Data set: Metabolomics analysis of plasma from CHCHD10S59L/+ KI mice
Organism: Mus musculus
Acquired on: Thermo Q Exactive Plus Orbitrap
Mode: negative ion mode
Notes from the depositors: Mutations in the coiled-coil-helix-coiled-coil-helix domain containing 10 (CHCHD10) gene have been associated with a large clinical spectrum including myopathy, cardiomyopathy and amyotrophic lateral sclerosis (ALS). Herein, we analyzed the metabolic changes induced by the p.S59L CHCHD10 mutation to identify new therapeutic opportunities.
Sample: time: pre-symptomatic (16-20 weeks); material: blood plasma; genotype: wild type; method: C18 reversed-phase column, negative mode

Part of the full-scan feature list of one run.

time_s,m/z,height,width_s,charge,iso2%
662,323.148,6.9e5,3,1,-
662,145.050,5.5e5,4,-,-
662,118.926,3.6e5,3,-,-
662,391.136,1.8e5,3,-,-
663,146.960,5.9e5,51,-,-
663,250.076,1.7e5,11,-,-
663,272.187,4.2e5,4,1,-
663,304.213,3.8e5,4,1,-
663,395.256,8.7e5,4,1,6
663,392.206,4.6e5,6,-,-
663,262.145,3.3e5,3,1,-
664,628.348,3.0e5,14,-,-
664,323.187,2.7e5,5,1,-
664,209.118,1.8e5,4,-,-
665,299.187,2.6e5,5,1,-
665,333.136,6.6e5,56,-,-
665,594.306,1.9e5,5,-,-
665,261.026,2.8e5,9,-,-
665,118.926,3.3e5,6,-,-
665,210.150,3.1e5,3,-,-
666,367.224,1.0e6,3,1,-
666,399.203,4.2e5,3,1,-
666,431.229,5.1e5,6,1,-
666,325.222,5.4e5,3,-,-
666,255.161,2.6e5,4,-,-
666,349.203,2.5e5,7,1,-
666,388.235,1.8e5,3,1,-
667,612.316,4.3e5,4,-,-
667,398.225,2.3e5,9,-,-
667,327.172,1.6e5,3,1,-
668,409.272,8.3e5,3,1,-
668,309.171,3.0e5,5,1,-
668,225.113,4.2e5,3,1,-
668,327.182,3.4e5,6,-,-
668,285.171,2.7e5,5,-,-
668,636.317,2.6e5,8,-,-
668,427.282,2.1e5,4,1,-
668,353.034,3.2e5,10,-,-
669,191.107,3.7e5,5,1,-
669,367.261,1.9e5,2,-,-
669,429.177,2.1e5,3,-,-
669,173.118,8.4e5,9,-,-
669,319.114,7.6e5,4,1,-
669,411.076,2.8e5,7,-,-
669,171.102,2.0e5,9,-,-
669,357.204,2.0e5,4,1,-
669,387.102,2.9e5,4,-,-
669,313.098,2.6e5,4,1,-
670,484.220,2.0e5,3,-,-
670,381.085,1.6e5,4,-,-
670,214.145,1.0e6,3,1,-
670,393.266,3.7e5,3,1,-
670,439.270,3.4e5,3,1,-
670,287.187,2.7e5,3,1,-
670,395.206,2.7e5,7,-,-
670,461.253,2.0e5,3,1,-
670,282.133,1.6e5,3,-,-
670,323.148,6.1e5,4,1,-
670,554.382,4.5e5,4,1,-
670,345.229,3.1e5,11,-,-
670,640.328,2.9e5,4,1,-
670,391.136,1.8e5,3,-,-
671,397.221,1.1e6,9,-,-
671,465.209,3.3e5,9,-,-
671,512.371,3.2e5,3,1,-
671,327.229,2.4e5,4,-,-
671,608.302,2.7e5,3,1,38
672,199.043,5.1e5,10,-,-
672,270.208,2.3e5,4,-,-
672,388.271,3.1e5,14,1,-
672,258.171,2.5e5,3,-,-
672,399.180,1.6e5,3,1,-
673,331.192,8.3e5,3,1,-
673,255.122,4.1e5,3,1,-
673,342.229,3.9e5,3,1,-
673,253.145,3.8e5,8,1,-
673,483.218,4.9e5,6,-,-
673,387.243,3.0e5,3,1,34
674,118.926,3.2e5,3,-,-
674,351.266,1.6e5,3,-,-
674,329.177,2.3e5,4,1,-
674,257.176,1.9e5,2,-,-
674,287.151,1.8e5,4,-,-
675,372.240,7.1e5,18,1,-
675,410.222,3.5e5,3,1,32
675,333.169,3.1e5,6,1,-
675,367.213,2.4e5,14,-,-
675,132.922,7.6e5,49,-,-
675,213.149,7.1e5,4,1,-
675,259.192,5.1e5,3,1,-
675,399.203,3.4e5,4,1,-
675,241.145,2.5e5,9,-,-
676,507.200,5.0e5,4,1,-
676,353.198,3.7e5,3,-,-
676,393.240,2.0e5,5,-,-
676,146.938,3.2e5,129,-,-
676,118.926,3.5e5,5,-,-
676,185.118,2.9e5,9,-,-
676,488.239,2.2e5,4,-,-
676,354.229,6.7e5,3,1,-
